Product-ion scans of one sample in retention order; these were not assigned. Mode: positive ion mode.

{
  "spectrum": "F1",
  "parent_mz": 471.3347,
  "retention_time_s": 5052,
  "peaks": {"411.257": 100, "453.461": 86, "413.310": 57, "271.297": 37, "386.145": 32, "397.335": 30, "330.223": 29, "329.184": 21, "339.152": 20, "270.238": 19, "427.332": 15, "371.308": 15, "384.223": 15, "281.245": 14}
}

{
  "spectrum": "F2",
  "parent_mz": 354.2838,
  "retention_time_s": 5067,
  "peaks": {"102.991": 100, "175.064": 63, "337.269": 31, "336.259": 14, "293.856": 4, "297.086": 4, "319.267": 4, "272.173": 3, "118.956": 2, "311.305": 2, "318.314": 2, "281.247": 1, "199.221": 1, "275.188": 1}
}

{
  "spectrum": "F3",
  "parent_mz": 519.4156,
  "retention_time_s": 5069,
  "peaks": {"501.539": 100, "459.257": 33, "502.543": 25, "437.078": 13, "445.401": 13, "461.340": 13, "510.321": 12, "475.514": 11, "434.163": 10, "224.905": 9, "473.484": 8, "457.168": 7, "503.608": 7, "179.160": 7}
}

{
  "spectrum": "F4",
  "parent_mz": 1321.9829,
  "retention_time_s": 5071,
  "peaks": {"1260.331": 100, "1262.478": 86, "1240.302": 72, "1303.309": 48, "1108.806": 46, "965.714": 43, "995.169": 42, "1233.596": 42, "1033.025": 37, "1244.266": 36, "1304.458": 34, "1093.137": 33, "1236.702": 32, "1211.033": 29}
}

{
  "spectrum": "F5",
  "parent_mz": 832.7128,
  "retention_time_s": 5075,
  "peaks": {"183.990": 100, "815.729": 15, "814.689": 13, "774.807": 10, "773.906": 8, "771.097": 5, "574.242": 5, "772.733": 5, "355.192": 5, "185.039": 5, "747.619": 4, "694.649": 4, "575.770": 4, "649.785": 4}
}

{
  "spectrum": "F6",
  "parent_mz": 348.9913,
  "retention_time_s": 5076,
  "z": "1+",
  "peaks": {"331.224": 100, "289.208": 18, "332.210": 17, "233.077": 17, "307.131": 14, "313.235": 14, "267.094": 13, "341.301": 13, "123.089": 11, "251.141": 11, "305.255": 10, "321.298": 9, "249.058": 9, "243.217": 8}
}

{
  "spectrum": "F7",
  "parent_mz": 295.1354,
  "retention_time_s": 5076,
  "peaks": {"179.027": 100, "178.973": 58, "207.099": 53, "277.208": 49, "277.140": 43, "180.917": 33, "237.109": 29, "109.101": 23, "138.000": 23, "237.058": 22, "137.096": 20, "195.158": 19, "162.004": 19, "288.072": 18}
}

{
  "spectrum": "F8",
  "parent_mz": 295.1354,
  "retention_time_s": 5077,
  "peaks": {"277.254": 100, "235.192": 32, "237.145": 19, "259.157": 13, "179.106": 12, "278.194": 12, "253.160": 12, "137.164": 10, "249.243": 9, "207.202": 9, "123.158": 7, "135.125": 7, "263.183": 6, "235.983": 6}
}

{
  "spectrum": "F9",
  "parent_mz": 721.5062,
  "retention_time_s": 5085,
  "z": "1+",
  "peaks": {"703.650": 100, "661.557": 72, "184.062": 65, "663.583": 38, "662.659": 30, "702.636": 21, "575.440": 20, "537.468": 16, "337.213": 16, "565.420": 16, "464.401": 16, "513.492": 16, "636.375": 16, "603.575": 15}
}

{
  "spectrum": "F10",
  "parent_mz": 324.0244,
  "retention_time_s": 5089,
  "peaks": {"306.167": 100, "265.105": 26, "264.121": 22, "307.288": 21, "305.153": 21, "294.241": 13, "267.290": 13, "266.231": 11, "236.893": 11, "180.121": 10, "179.104": 10, "296.190": 10, "236.080": 10, "262.127": 9}
}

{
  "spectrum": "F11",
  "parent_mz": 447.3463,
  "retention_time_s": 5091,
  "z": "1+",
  "peaks": {"289.059": 100, "140.985": 83, "307.165": 35, "85.033": 23, "99.042": 21, "148.936": 7, "429.494": 5, "430.917": 4, "287.728": 3, "83.106": 2, "167.039": 2, "389.312": 2, "387.289": 1, "286.744": 1}
}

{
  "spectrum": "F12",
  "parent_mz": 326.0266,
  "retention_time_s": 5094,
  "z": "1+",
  "peaks": {"266.989": 100, "224.979": 80, "266.005": 38, "233.036": 7, "223.978": 7, "153.070": 5, "222.994": 5, "251.046": 3, "215.025": 3, "229.101": 2, "95.085": 1}
}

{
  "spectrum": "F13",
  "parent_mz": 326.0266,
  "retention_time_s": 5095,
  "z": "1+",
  "peaks": {"265.853": 100, "308.152": 100, "309.168": 33, "268.118": 26, "307.180": 19, "267.319": 17, "290.131": 15, "284.213": 14, "281.203": 13, "269.097": 12, "141.015": 10, "280.345": 10, "221.128": 10, "200.188": 10}
}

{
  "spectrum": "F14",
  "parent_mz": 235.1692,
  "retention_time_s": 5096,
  "peaks": {"192.947": 100, "217.182": 68, "175.066": 11, "188.916": 9, "178.043": 6, "191.224": 5, "218.224": 4, "134.941": 4, "123.138": 4, "165.109": 4, "83.054": 4, "140.890": 4, "137.164": 4, "207.156": 4}
}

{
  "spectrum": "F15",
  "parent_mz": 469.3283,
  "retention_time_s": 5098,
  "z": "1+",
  "peaks": {"329.272": 100, "451.386": 42, "452.360": 14, "409.471": 11, "411.427": 10, "337.268": 7, "330.312": 6, "381.253": 6, "365.251": 5, "387.172": 5, "321.210": 5, "384.280": 5, "171.024": 5, "213.061": 4}
}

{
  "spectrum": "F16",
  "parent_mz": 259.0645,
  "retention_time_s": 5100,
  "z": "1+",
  "peaks": {"217.065": 100, "199.149": 66, "241.160": 60, "215.054": 35, "242.128": 35, "149.106": 27, "197.770": 20, "177.001": 18, "187.225": 17, "199.937": 16, "179.971": 14, "229.216": 13, "112.024": 13, "120.929": 12}
}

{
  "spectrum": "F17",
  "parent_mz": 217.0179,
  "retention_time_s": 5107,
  "peaks": {"199.142": 100, "173.138": 87, "157.121": 57, "175.171": 52, "155.123": 47, "147.126": 16, "114.113": 13, "121.069": 12, "58.985": 11, "171.101": 10, "111.094": 9, "101.091": 8, "114.880": 7, "109.121": 6}
}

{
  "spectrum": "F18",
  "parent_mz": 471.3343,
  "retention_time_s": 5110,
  "peaks": {"453.423": 100, "454.449": 43, "386.238": 23, "413.208": 21, "411.288": 21, "271.198": 19, "330.293": 15, "462.495": 14, "435.244": 14, "387.228": 14, "270.324": 13, "427.207": 12, "383.389": 12, "285.224": 10}
}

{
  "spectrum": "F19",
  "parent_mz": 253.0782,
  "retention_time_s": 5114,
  "peaks": {"210.944": 100, "192.976": 68, "235.249": 67, "236.268": 18, "169.099": 13, "217.256": 11, "195.203": 10, "207.244": 7, "127.142": 6, "183.219": 6, "175.028": 5, "189.225": 5, "121.101": 4, "225.127": 4}
}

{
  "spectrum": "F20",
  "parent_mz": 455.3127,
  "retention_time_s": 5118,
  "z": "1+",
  "peaks": {"437.488": 100, "395.405": 82, "373.165": 50, "397.257": 46, "436.803": 40, "381.285": 38, "371.166": 37, "267.124": 34, "438.509": 34, "329.336": 33, "367.306": 32, "325.301": 28, "396.334": 22, "307.259": 20}
}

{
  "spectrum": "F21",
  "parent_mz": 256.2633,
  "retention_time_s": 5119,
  "peaks": {"238.264": 100, "239.129": 86, "196.162": 35, "197.132": 33, "210.228": 13, "112.099": 11, "213.048": 11, "159.110": 10, "228.162": 8, "123.044": 7, "127.104": 6, "237.184": 6, "137.074": 6, "181.170": 6}
}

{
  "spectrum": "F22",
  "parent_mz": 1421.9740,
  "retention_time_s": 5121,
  "peaks": {"1403.568": 100, "1334.463": 71, "1189.887": 56, "1404.413": 55, "1310.997": 48, "1318.202": 46, "1362.198": 46, "1323.308": 46, "1360.344": 44, "1379.822": 43, "1308.022": 40, "853.209": 36, "929.055": 35, "1339.725": 34}
}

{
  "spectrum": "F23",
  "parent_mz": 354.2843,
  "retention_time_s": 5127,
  "peaks": {"102.991": 100, "175.032": 62, "337.241": 33, "336.229": 30, "294.153": 11, "318.286": 5, "272.055": 4, "269.047": 2, "273.112": 2, "239.168": 2, "296.280": 2, "312.002": 2, "111.080": 2, "230.029": 2}
}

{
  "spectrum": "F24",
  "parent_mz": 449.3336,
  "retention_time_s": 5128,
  "peaks": {"150.026": 100, "149.023": 97, "431.414": 66, "263.865": 46, "121.927": 45, "100.961": 44, "134.843": 43, "234.925": 41, "101.857": 37}
}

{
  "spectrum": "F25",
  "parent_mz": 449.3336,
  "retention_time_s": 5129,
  "peaks": {"431.409": 100, "291.134": 74, "389.273": 48, "290.110": 42, "289.079": 30, "142.075": 23, "141.148": 22, "309.241": 20, "432.410": 19, "391.326": 19, "308.217": 17, "390.724": 11, "440.373": 11, "413.399": 11}
}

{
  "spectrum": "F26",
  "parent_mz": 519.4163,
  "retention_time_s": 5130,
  "peaks": {"501.561": 100, "459.294": 32, "461.333": 24, "434.246": 22, "502.590": 13, "473.261": 10, "387.256": 9, "483.548": 8, "401.430": 8, "437.518": 7, "389.457": 7, "510.050": 7, "373.308": 7, "355.286": 6}
}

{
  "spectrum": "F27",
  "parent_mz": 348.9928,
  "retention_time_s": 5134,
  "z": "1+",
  "peaks": {"331.209": 100, "340.332": 21, "289.072": 21, "194.970": 18, "330.304": 18, "267.074": 17, "166.962": 14, "303.253": 13, "290.282": 13, "291.203": 10, "332.251": 10, "317.224": 9, "315.171": 9, "247.143": 8}
}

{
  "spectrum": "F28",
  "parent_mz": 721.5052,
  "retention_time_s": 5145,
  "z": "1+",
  "peaks": {"661.715": 100, "184.085": 96, "702.803": 69, "636.412": 68, "703.746": 43, "664.326": 37, "639.755": 33, "678.182": 32, "704.844": 31, "661.000": 28, "623.851": 26, "689.582": 23, "491.660": 21, "520.448": 18}
}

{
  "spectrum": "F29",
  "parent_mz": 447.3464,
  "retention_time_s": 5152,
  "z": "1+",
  "peaks": {"289.055": 100, "141.043": 82, "307.127": 36, "85.024": 24, "98.999": 21, "148.897": 5, "431.149": 4, "429.308": 3, "83.115": 2, "166.986": 1, "389.224": 1, "387.333": 1}
}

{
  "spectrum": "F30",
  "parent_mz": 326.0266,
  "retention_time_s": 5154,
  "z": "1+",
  "peaks": {"308.272": 100, "266.138": 87, "309.242": 47, "251.077": 33, "307.258": 32, "268.180": 32, "267.060": 27, "252.151": 21, "280.240": 19, "290.154": 17, "263.048": 15, "283.133": 12, "245.056": 12, "238.237": 12}
}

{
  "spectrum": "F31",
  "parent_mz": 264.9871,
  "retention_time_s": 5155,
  "peaks": {"222.977": 100, "223.978": 73, "264.987": 41, "224.979": 23, "247.242": 9, "221.992": 5, "97.101": 5, "135.117": 5, "95.085": 4, "109.101": 4, "149.133": 4, "111.117": 3, "121.101": 3, "123.117": 2}
}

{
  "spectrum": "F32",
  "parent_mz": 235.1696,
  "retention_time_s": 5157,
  "peaks": {"192.972": 100, "217.215": 80, "207.258": 18, "193.945": 12, "125.115": 11, "177.133": 9, "138.090": 7, "163.184": 6, "151.053": 6, "199.130": 6, "95.098": 5, "190.017": 5, "189.215": 5, "110.900": 4}
}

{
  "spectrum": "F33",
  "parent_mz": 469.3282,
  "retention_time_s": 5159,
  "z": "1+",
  "peaks": {"329.128": 100, "451.348": 60, "409.319": 17, "452.484": 13, "410.251": 11, "387.171": 9, "330.231": 8, "460.390": 7, "337.288": 6, "384.268": 6, "411.175": 6, "395.302": 6, "367.228": 5, "295.128": 5}
}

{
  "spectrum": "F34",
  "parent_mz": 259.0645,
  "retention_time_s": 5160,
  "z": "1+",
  "peaks": {"241.160": 100, "217.132": 72, "199.032": 59, "201.109": 48, "242.214": 48, "200.009": 22, "149.190": 22, "157.039": 19, "224.105": 18, "198.109": 18, "167.027": 17, "213.075": 16, "223.169": 15, "203.211": 15}
}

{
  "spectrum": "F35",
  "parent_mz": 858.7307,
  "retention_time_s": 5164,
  "peaks": {"183.982": 100, "840.867": 12, "798.898": 9, "841.783": 6, "576.468": 5, "184.903": 5, "673.629": 4, "602.441": 4, "800.703": 4, "799.712": 4, "773.577": 3, "675.765": 3, "639.987": 3, "796.800": 3}
}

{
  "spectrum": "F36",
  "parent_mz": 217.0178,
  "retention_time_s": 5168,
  "peaks": {"157.096": 100, "199.186": 79, "155.073": 40, "173.150": 32, "189.130": 22, "161.174": 16, "149.009": 15, "133.075": 14, "143.115": 11, "174.076": 8, "175.099": 6, "115.039": 6, "121.112": 5, "123.014": 4}
}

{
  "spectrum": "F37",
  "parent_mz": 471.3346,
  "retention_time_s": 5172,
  "peaks": {"453.424": 100, "411.298": 71, "397.307": 58, "454.448": 58, "412.984": 44, "389.181": 43, "383.284": 35, "329.285": 34, "271.336": 28, "341.196": 27, "386.217": 26, "387.340": 25, "259.279": 24, "452.471": 24}
}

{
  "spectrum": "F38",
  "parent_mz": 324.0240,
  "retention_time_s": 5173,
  "peaks": {"306.254": 100, "264.080": 38, "265.985": 23, "289.296": 19, "307.205": 18, "305.375": 16, "296.328": 15, "236.154": 11, "265.070": 8, "183.161": 8, "181.055": 8, "197.209": 7, "239.043": 7, "250.223": 7}
}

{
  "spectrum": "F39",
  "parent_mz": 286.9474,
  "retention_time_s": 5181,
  "peaks": {"104.992": 100, "177.068": 30, "205.046": 5, "224.965": 4, "131.886": 3, "90.909": 2}
}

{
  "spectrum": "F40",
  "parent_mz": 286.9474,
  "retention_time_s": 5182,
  "peaks": {"269.170": 100, "104.986": 56, "228.976": 37, "268.298": 36, "227.177": 27, "226.130": 23, "205.061": 23, "251.111": 22, "214.171": 15, "245.192": 15, "145.021": 13, "227.940": 11, "155.008": 11, "184.096": 10}
}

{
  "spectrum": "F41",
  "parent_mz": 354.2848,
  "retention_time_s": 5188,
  "peaks": {"103.030": 100, "175.058": 76, "337.270": 46, "336.387": 32, "294.238": 7, "313.196": 3, "296.224": 3, "335.779": 3, "101.096": 2, "164.140": 2, "267.254": 2, "290.283": 2, "269.122": 2, "266.291": 2}
}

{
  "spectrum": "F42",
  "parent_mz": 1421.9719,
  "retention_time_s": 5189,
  "peaks": {"1361.612": 100, "1336.642": 64, "1362.359": 60, "1320.624": 52, "1371.645": 45, "1170.935": 42, "1334.454": 41, "1360.097": 37, "1404.232": 33, "1166.912": 27, "855.552": 26, "787.548": 22, "1011.989": 21, "1281.991": 21}
}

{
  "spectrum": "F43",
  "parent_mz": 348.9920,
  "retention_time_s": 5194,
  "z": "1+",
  "peaks": {"331.212": 100, "291.227": 40, "266.968": 35, "289.148": 30, "332.106": 20, "299.198": 18, "211.178": 13, "225.010": 12, "277.113": 11, "273.200": 10, "235.267": 9, "217.108": 9, "275.251": 8, "320.388": 8}
}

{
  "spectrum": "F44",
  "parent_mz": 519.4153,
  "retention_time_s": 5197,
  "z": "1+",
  "peaks": {"501.451": 100, "459.455": 37, "502.387": 16, "437.332": 13, "477.317": 13, "483.572": 11, "461.337": 10, "457.502": 9, "434.027": 8, "489.484": 8, "311.311": 8, "491.576": 7, "391.431": 7, "401.200": 7}
}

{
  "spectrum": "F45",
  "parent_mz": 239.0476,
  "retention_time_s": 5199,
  "peaks": {"197.041": 100, "138.000": 93, "116.968": 77, "179.027": 60, "196.039": 52, "180.995": 51, "162.001": 40, "182.154": 31, "117.971": 30, "222.185": 10, "156.011": 10, "195.036": 10, "180.011": 9, "138.985": 8}
}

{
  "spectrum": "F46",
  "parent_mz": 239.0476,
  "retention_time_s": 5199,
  "peaks": {"179.064": 100, "221.173": 90, "197.020": 61, "182.231": 20, "195.064": 15, "181.017": 14, "193.149": 13, "133.048": 11, "222.236": 11, "196.105": 10, "211.194": 8, "177.195": 8, "124.099": 6, "180.049": 5}
}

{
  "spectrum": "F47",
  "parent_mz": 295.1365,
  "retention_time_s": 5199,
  "peaks": {"179.028": 100, "277.212": 85, "277.140": 66, "207.100": 62, "162.001": 45, "178.974": 43, "138.001": 42, "180.917": 41, "149.132": 40, "213.012": 39, "123.080": 36, "159.151": 31, "163.164": 29, "259.207": 28}
}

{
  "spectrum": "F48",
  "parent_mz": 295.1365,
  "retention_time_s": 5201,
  "peaks": {"277.154": 100, "237.159": 18, "235.012": 14, "259.264": 14, "149.038": 12, "267.271": 11, "206.903": 10, "249.157": 9, "278.147": 6, "163.059": 6, "253.135": 6, "223.186": 6, "139.063": 6, "183.108": 5}
}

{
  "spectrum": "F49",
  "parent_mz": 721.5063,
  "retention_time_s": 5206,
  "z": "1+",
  "peaks": {"703.681": 100, "661.597": 77, "702.854": 51, "663.051": 29, "184.018": 27, "677.635": 21, "704.695": 20, "685.343": 17, "557.308": 16, "575.694": 15, "636.306": 15, "408.412": 15, "647.511": 15, "580.624": 15}
}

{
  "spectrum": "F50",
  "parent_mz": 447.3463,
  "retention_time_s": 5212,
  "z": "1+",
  "peaks": {"289.049": 100, "141.013": 73, "307.107": 34, "85.001": 21, "98.991": 18, "148.930": 8, "429.235": 4, "431.085": 2, "167.013": 2, "430.272": 1, "83.015": 1, "387.180": 1}
}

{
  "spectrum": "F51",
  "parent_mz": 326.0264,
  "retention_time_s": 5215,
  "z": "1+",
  "peaks": {"308.310": 100, "309.363": 59, "266.098": 51, "267.110": 26, "307.299": 21, "268.175": 14, "251.152": 14, "223.187": 11, "238.286": 10, "227.290": 10, "265.122": 9, "208.136": 9, "269.134": 8, "154.077": 8}
}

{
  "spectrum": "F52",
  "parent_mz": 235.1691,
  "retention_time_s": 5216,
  "peaks": {"192.967": 100, "217.092": 77, "179.173": 16, "177.067": 15, "156.956": 15, "175.100": 15, "123.159": 7, "189.075": 5, "147.071": 4, "203.074": 4, "95.034": 4, "149.105": 3, "151.096": 3, "119.110": 3}
}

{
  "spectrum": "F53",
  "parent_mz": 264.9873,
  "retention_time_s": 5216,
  "peaks": {"222.977": 100, "264.987": 77, "223.978": 77, "224.979": 24, "247.242": 14, "221.992": 7, "109.101": 5, "95.085": 4, "97.101": 3, "149.133": 3, "135.116": 3, "121.101": 3, "111.116": 3, "123.117": 3}
}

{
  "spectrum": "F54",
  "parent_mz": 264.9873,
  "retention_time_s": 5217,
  "peaks": {"247.237": 100, "205.135": 14, "163.165": 11, "207.084": 7, "149.036": 6, "95.033": 6, "137.017": 6, "165.181": 6, "151.199": 6, "229.018": 6, "219.158": 5, "187.130": 5, "201.185": 5, "246.011": 5}
}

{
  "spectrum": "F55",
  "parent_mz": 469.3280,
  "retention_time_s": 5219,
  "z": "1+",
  "peaks": {"329.151": 100, "451.428": 38, "409.371": 17, "452.438": 13, "411.269": 7, "395.374": 6, "433.234": 6, "330.232": 5, "410.390": 5, "387.201": 5, "384.189": 5, "267.142": 4, "251.237": 4, "381.362": 4}
}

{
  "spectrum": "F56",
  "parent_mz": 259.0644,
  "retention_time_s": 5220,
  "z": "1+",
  "peaks": {"241.184": 100, "156.981": 54, "199.110": 40, "201.094": 35, "174.080": 28, "124.066": 26, "191.099": 25, "135.048": 25, "242.238": 24, "177.156": 22, "184.197": 19, "215.065": 17, "127.018": 16, "230.022": 14}
}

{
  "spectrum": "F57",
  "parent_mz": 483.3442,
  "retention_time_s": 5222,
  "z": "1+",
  "peaks": {"465.375": 100, "466.372": 45, "423.458": 42, "329.270": 27, "258.966": 14, "398.139": 14, "409.236": 13, "401.223": 12, "447.353": 12, "399.330": 11, "343.228": 11, "474.682": 10, "137.087": 9, "429.346": 9}
}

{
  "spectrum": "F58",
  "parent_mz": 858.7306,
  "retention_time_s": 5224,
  "peaks": {"184.052": 100, "841.162": 12, "798.399": 8, "799.253": 5, "771.416": 5, "840.275": 4, "545.289": 3, "800.907": 3, "603.663": 3, "773.241": 3, "573.792": 3, "576.522": 3, "774.020": 3, "691.400": 3}
}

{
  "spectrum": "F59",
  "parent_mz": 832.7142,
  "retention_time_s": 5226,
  "peaks": {"184.053": 100, "814.798": 20, "772.456": 11, "355.174": 9, "815.759": 9, "774.669": 8, "751.228": 6, "561.611": 5, "535.705": 5, "663.207": 4, "392.747": 4, "588.695": 4, "574.820": 4, "439.345": 3}
}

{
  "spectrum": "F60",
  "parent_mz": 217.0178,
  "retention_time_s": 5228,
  "peaks": {"157.125": 100, "199.130": 98, "173.101": 89, "155.113": 49, "95.100": 12, "200.117": 8, "115.042": 8, "59.082": 7, "158.010": 5, "143.137": 5}
}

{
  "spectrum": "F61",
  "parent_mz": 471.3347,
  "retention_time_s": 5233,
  "peaks": {"453.415": 100, "411.344": 62, "454.338": 50, "386.178": 48, "270.199": 37, "413.186": 35, "383.388": 35, "330.159": 27, "427.414": 20, "462.897": 18, "353.232": 18, "435.363": 16, "341.302": 15, "398.378": 13}
}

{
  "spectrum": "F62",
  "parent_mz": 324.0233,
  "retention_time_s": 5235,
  "peaks": {"306.309": 100, "264.135": 65, "265.105": 27, "307.330": 20, "305.272": 19, "181.055": 16, "226.131": 16, "209.178": 13, "282.240": 13, "236.121": 12, "263.243": 11, "243.020": 11, "271.183": 11, "123.051": 10}
}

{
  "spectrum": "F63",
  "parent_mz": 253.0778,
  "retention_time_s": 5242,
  "peaks": {"210.975": 100, "192.983": 86, "235.172": 76, "207.172": 13, "196.241": 13, "195.113": 11, "236.208": 10, "59.031": 7, "225.256": 6, "169.109": 6, "217.258": 5, "147.123": 5, "177.002": 4, "150.985": 4}
}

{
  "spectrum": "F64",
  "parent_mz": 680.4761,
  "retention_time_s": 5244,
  "peaks": {"662.520": 100, "620.578": 47, "663.591": 41, "624.398": 35, "607.037": 23, "595.314": 19, "568.340": 18, "644.641": 15, "622.308": 13, "599.491": 13, "279.243": 11, "213.152": 9, "672.109": 9, "598.708": 8}
}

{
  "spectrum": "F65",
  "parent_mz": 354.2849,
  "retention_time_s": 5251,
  "peaks": {"102.969": 100, "175.036": 78, "337.258": 38, "336.315": 23, "267.177": 5, "269.038": 3, "279.301": 3, "294.228": 3, "308.309": 3, "191.131": 3, "280.197": 2, "238.164": 2, "297.095": 2, "319.217": 2}
}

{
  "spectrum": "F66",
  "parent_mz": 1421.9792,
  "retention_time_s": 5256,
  "peaks": {"1412.444": 100, "1403.185": 58, "1348.175": 53, "846.609": 44, "1413.805": 43, "777.611": 42, "1117.725": 41, "1362.312": 38, "1252.959": 38, "1233.453": 36, "1358.668": 33, "1287.330": 31, "1275.337": 28, "1386.423": 28}
}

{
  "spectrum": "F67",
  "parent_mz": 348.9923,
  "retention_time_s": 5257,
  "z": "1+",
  "peaks": {"331.151": 100, "289.052": 46, "267.035": 17, "332.237": 15, "321.270": 13, "195.025": 11, "237.097": 10, "181.095": 10, "247.307": 9, "205.979": 9, "292.805": 8, "313.335": 8, "109.025": 7, "149.155": 7}
}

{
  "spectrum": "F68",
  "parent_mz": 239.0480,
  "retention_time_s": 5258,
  "peaks": {"197.041": 100, "179.027": 79, "196.039": 60, "138.000": 54, "116.968": 40, "180.995": 36, "162.000": 31, "182.154": 19, "195.036": 18, "117.971": 13, "222.186": 7, "156.011": 6, "138.984": 5, "196.169": 5}
}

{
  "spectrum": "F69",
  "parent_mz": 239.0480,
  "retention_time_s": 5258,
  "peaks": {"221.105": 100, "179.010": 78, "197.099": 43, "196.094": 27, "222.047": 19, "133.050": 10, "193.109": 9, "183.209": 9, "195.163": 8, "177.091": 8, "181.004": 7, "165.186": 7, "211.041": 6, "182.216": 6}
}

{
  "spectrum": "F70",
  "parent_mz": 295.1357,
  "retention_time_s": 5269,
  "peaks": {"277.316": 100, "235.206": 35, "259.243": 24, "249.257": 19, "179.040": 18, "237.160": 17, "267.289": 14, "253.075": 13, "221.219": 13, "122.982": 11, "278.185": 10, "99.119": 8, "149.069": 7, "219.234": 7}
}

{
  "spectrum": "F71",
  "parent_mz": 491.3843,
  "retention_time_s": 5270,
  "peaks": {"473.518": 100, "431.480": 46, "409.125": 29, "474.461": 19, "455.517": 16, "447.470": 8, "270.331": 8, "417.480": 7, "432.462": 7, "456.686": 7, "483.461": 7, "269.102": 6, "433.308": 5, "406.093": 5}
}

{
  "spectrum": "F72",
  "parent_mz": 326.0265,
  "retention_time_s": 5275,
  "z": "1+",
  "peaks": {"308.321": 100, "266.152": 45, "267.186": 26, "284.245": 15, "241.173": 9, "194.135": 8, "251.142": 8, "128.125": 7, "185.235": 7, "198.119": 6, "183.040": 6, "294.119": 5, "253.012": 5, "265.218": 5}
}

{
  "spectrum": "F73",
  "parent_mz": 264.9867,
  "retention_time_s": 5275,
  "peaks": {"222.977": 100, "223.978": 80, "264.987": 47, "224.979": 24, "247.242": 8, "221.993": 6, "135.117": 4, "97.101": 4, "95.085": 4, "109.101": 3, "121.101": 3, "163.148": 3, "111.117": 3, "149.132": 2}
}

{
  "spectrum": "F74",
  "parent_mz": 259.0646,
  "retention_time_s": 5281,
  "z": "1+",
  "peaks": {"241.156": 100, "217.119": 38, "177.021": 38, "242.013": 33, "199.096": 30, "224.099": 20, "123.021": 18, "214.151": 16, "159.037": 15, "231.218": 13, "185.053": 11, "81.077": 9, "156.967": 8, "200.973": 6}
}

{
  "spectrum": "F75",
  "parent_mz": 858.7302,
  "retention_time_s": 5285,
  "peaks": {"183.966": 100, "840.955": 18, "798.732": 11, "800.906": 6, "773.718": 4, "601.530": 4, "603.671": 4, "841.704": 3, "799.617": 3, "645.654": 3, "675.620": 3, "827.745": 2, "651.829": 2, "504.527": 2}
}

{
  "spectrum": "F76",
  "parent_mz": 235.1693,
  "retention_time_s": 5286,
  "peaks": {"193.080": 100, "217.217": 71, "207.213": 20, "175.199": 17, "218.254": 15, "176.131": 10, "191.164": 7, "177.178": 7, "157.007": 6, "149.117": 6, "147.105": 5, "179.089": 5, "98.098": 4, "107.041": 4}
}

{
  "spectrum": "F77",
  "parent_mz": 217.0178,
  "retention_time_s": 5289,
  "peaks": {"199.065": 100, "157.062": 98, "155.172": 67, "173.081": 62, "129.040": 52, "158.073": 41, "159.109": 20, "201.061": 18, "181.077": 17, "139.114": 15, "175.097": 14, "189.074": 13, "145.020": 9, "111.117": 8}
}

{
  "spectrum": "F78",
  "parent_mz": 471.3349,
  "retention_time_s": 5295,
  "peaks": {"453.422": 100, "413.446": 53, "411.324": 47, "454.314": 37, "271.293": 32, "397.356": 29, "462.545": 28, "429.429": 25, "435.390": 25, "330.277": 23, "389.240": 19, "396.354": 19, "341.367": 18, "369.232": 17}
}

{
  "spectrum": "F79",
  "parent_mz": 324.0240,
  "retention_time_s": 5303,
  "peaks": {"306.255": 100, "305.177": 63, "264.045": 45, "307.342": 31, "263.236": 31, "266.092": 25, "265.034": 23, "239.128": 20, "235.234": 20, "197.130": 17, "278.337": 14, "248.276": 14, "125.098": 14, "222.878": 14}
}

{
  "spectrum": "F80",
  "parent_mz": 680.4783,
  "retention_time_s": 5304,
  "peaks": {"662.771": 100, "624.560": 38, "661.807": 35, "595.454": 30, "663.757": 29, "621.741": 24, "622.692": 18, "607.857": 18, "596.503": 15, "562.711": 14, "578.582": 13, "645.237": 12, "620.838": 12, "540.459": 11}
}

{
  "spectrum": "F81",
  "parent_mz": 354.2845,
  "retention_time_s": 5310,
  "peaks": {"102.971": 100, "175.009": 53, "337.306": 27, "336.356": 15, "294.207": 3, "296.176": 2, "318.308": 2, "319.254": 2, "204.110": 2, "297.315": 2, "308.300": 1, "265.165": 1, "269.114": 1, "151.114": 1}
}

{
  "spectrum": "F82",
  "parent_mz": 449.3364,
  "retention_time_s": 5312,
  "peaks": {"431.315": 100, "141.067": 53, "290.183": 47, "291.185": 39, "389.319": 35, "142.141": 30, "432.382": 29, "367.277": 22, "309.168": 20, "375.349": 19, "413.446": 15, "391.427": 13, "407.119": 12, "308.236": 12}
}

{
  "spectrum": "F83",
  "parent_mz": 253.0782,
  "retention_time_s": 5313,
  "peaks": {"193.104": 100, "210.974": 84, "235.148": 52, "236.044": 22, "194.851": 20, "217.190": 14, "196.216": 13, "209.147": 12, "207.233": 11, "169.060": 10, "137.118": 9, "111.068": 3, "165.148": 3, "109.062": 3}
}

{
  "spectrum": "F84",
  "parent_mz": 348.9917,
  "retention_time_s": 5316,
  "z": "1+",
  "peaks": {"331.365": 100, "289.226": 37, "267.049": 16, "261.253": 14, "291.176": 13, "307.370": 12, "296.201": 11, "205.164": 11, "247.168": 10, "232.972": 9, "101.091": 9, "290.289": 9, "194.250": 9, "119.058": 9}
}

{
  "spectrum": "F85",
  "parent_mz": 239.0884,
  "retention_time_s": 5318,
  "peaks": {"197.041": 100, "179.027": 90, "138.000": 52, "239.089": 50, "196.039": 45, "180.995": 43, "116.968": 34, "162.000": 26, "182.154": 15, "117.971": 12, "195.036": 8, "221.202": 6, "222.185": 5, "196.170": 5}
}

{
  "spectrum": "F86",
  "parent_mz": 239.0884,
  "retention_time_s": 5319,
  "peaks": {"178.964": 100, "221.193": 86, "197.030": 51, "196.063": 21, "203.193": 13, "193.076": 12, "109.081": 9, "177.135": 8, "175.055": 7, "182.062": 7, "181.028": 7, "165.141": 6, "211.201": 5, "195.029": 5}
}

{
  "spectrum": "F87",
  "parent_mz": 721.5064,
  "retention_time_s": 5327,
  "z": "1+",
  "peaks": {"703.846": 100, "661.560": 83, "636.388": 71, "183.991": 59, "704.642": 52, "639.104": 38, "633.639": 37, "663.743": 31, "685.590": 27, "702.743": 25, "171.076": 22, "591.422": 18, "624.328": 18, "617.776": 17}
}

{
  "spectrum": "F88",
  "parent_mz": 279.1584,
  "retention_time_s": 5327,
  "peaks": {"149.023": 100, "261.178": 31, "261.219": 30, "261.144": 29, "137.129": 25, "201.902": 22, "125.062": 21, "252.125": 19, "133.829": 19, "195.126": 18, "101.060": 18, "124.962": 17, "125.051": 16, "175.918": 16}
}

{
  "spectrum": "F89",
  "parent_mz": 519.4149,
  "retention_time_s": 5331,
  "peaks": {"501.497": 100, "459.347": 39, "502.443": 17, "461.476": 16, "431.681": 16, "491.656": 10, "483.663": 8, "389.442": 7, "434.314": 7, "335.197": 7, "445.506": 7, "435.180": 7, "510.158": 7, "311.261": 6}
}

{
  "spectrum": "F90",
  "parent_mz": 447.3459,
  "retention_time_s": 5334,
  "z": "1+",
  "peaks": {"289.107": 100, "141.029": 91, "307.181": 36, "85.050": 24, "99.010": 20, "148.980": 9, "429.445": 4, "83.076": 3, "431.246": 2, "286.800": 2, "430.383": 1, "387.200": 1}
}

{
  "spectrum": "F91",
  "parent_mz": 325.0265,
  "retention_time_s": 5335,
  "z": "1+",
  "peaks": {"266.989": 100, "266.005": 43, "224.979": 36, "223.977": 4, "222.994": 3, "233.035": 2, "153.069": 1, "251.047": 1, "248.975": 1, "241.042": 1}
}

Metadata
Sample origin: Homo sapiens
MS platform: LTQ Orbitrap Velos
Sample: treatment: mock infection; material: Calu-3 2B4 cells; time: 24 hours; method: lipidomics, positive mode
Title: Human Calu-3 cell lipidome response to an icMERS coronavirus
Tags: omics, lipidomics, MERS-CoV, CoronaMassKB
